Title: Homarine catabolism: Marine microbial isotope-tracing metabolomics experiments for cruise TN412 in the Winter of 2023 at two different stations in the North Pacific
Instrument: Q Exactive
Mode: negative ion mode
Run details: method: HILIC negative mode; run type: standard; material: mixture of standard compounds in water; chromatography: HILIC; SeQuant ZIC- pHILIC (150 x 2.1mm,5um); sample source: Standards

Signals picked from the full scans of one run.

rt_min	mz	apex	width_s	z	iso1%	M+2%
17.63	120.019	1.5e5	33	-	-	-
17.63	135.030	1.2e5	29	-	-	-
17.63	95.060	9.5e4	22	-	-	-
17.63	85.039	8.2e4	20	-	-	-
17.63	199.073	6.4e4	33	-	-	-
17.63	155.045	5.9e4	6	-	-	-
17.63	138.019	5.6e4	145	-	-	-
17.63	108.044	5.2e4	19	-	-	-
17.63	123.038	5.0e4	8	-	-	-
17.63	206.068	4.5e4	6	-	-	-
17.63	107.060	4.2e4	13	-	-	-
17.63	96.032	3.9e4	20	-	-	-
17.63	93.019	3.7e4	29	-	-	-
17.63	182.056	3.5e4	11	-	-	-
17.65	89.013	2.8e5	8	-	-	-
17.65	182.046	5.7e4	36	-	-	-
17.65	131.043	5.6e4	35	-	-	-
17.65	153.030	5.0e4	34	-	-	-
17.65	108.032	4.1e4	26	-	-	-
17.65	109.003	4.1e4	12	-	-	-
17.67	135.944	3.7e5	69	-	-	-
17.67	117.020	1.0e5	14	-	-	-
17.67	200.057	9.1e4	16	-	-	-
17.67	146.046	6.0e4	20	-	-	-
17.67	119.048	5.6e4	20	-	-	-
17.67	170.046	5.0e4	21	-	-	-
17.67	61.010	4.6e4	11	-	-	-
17.67	178.073	4.3e4	17	-	-	-
17.68	172.007	4.1e4	11	-	-	-
17.68	69.016	3.7e4	7	-	-	-
17.70	76.969	1.2e5	160	-	-	-
17.70	213.089	8.1e4	8	-	-	-
17.70	241.084	6.8e4	20	-	-	-
17.70	207.088	6.0e4	20	-	-	-
17.70	219.088	5.8e4	30	-	-	-
17.70	217.073	5.8e4	24	-	-	-
17.70	136.014	4.6e4	15	-	-	-
17.70	172.070	4.5e4	35	-	-	-
17.70	124.014	4.2e4	18	-	-	-
17.70	187.098	4.2e4	10	-	-	-
17.70	215.093	4.2e4	10	-	-	-
17.70	109.051	4.0e4	9	-	-	-
17.71	61.017	2.1e5	7	-	-	-
17.71	99.055	4.5e4	18	-	-	-
17.73	96.008	1.4e5	46	-	-	-
17.73	167.057	6.1e4	12	-	-	-
17.73	218.068	5.8e4	28	-	-	-
17.73	64.005	4.8e4	7	-	-	-
17.73	128.034	4.7e4	25	-	-	-
17.73	151.070	4.6e4	39	-	-	-
17.73	127.014	4.4e4	16	-	-	-
17.73	211.912	4.4e4	10	-	-	-
17.73	181.051	3.8e4	15	-	-	-
17.74	61.016	3.9e5	6	-	-	-
17.74	121.028	9.8e4	9	-	-	-
17.74	61.036	7.7e4	37	-	-	-
17.74	226.893	4.0e4	7	-	-	-
17.74	212.017	3.7e4	9	-	-	-
17.77	110.035	4.1e5	6	-	-	-
17.77	83.032	4.2e4	5	-	-	-
17.77	220.084	4.1e4	10	-	-	-
17.79	95.024	4.4e5	12	-	-	-
17.79	242.105	5.1e4	10	-	-	-
17.79	96.019	4.4e4	12	-	-	-
17.79	160.070	4.2e4	18	-	-	-
17.81	112.998	5.3e4	78	-	-	-
17.81	188.954	4.9e4	21	-	-	-
17.81	99.007	4.0e4	7	-	-	-
17.81	238.948	3.7e4	6	-	-	-
17.82	249.970	5.1e4	141	-	-	-
17.85	168.077	4.5e4	7	-	-	-
17.87	112.936	3.3e5	18	-	-	-
17.87	61.017	2.2e5	5	-	-	-
17.87	61.002	1.7e5	4	-	-	-
17.87	61.027	6.6e4	24	-	-	-
17.87	61.005	5.9e4	17	-	-	-
17.87	198.956	5.7e4	81	-	-	-
17.87	164.057	4.8e4	17	-	-	-
17.87	94.963	4.2e4	29	-	-	-
17.87	144.019	4.1e4	12	-	-	-
17.88	250.922	4.6e4	7	-	-	-
17.96	151.039	4.0e4	20	-	-	-
17.99	149.054	5.8e4	9	-	-	-
17.99	155.045	3.9e4	21	-	-	-
18.02	78.918	3.7e4	25	-	-	-
18.05	61.004	5.9e4	8	-	-	-
18.05	262.913	4.2e4	11	-	-	-
18.08	174.974	4.3e4	30	-	-	-
18.10	96.019	5.0e4	10	-	-	-
18.10	157.011	4.6e4	30	-	-	-
18.10	124.014	4.5e4	11	-	-	-
18.10	124.039	4.4e4	13	-	-	-
18.10	141.029	4.1e4	8	-	-	-
18.12	134.981	2.0e5	109	-	-	-
18.12	99.008	3.7e4	23	-	-	-
18.16	214.933	4.5e4	37	-	-	-
18.18	207.953	4.9e4	57	-	-	-
18.21	115.050	4.7e4	37	-	-	-
18.22	222.929	5.3e4	14	-	-	-
18.24	230.105	6.4e4	16	-	-	-
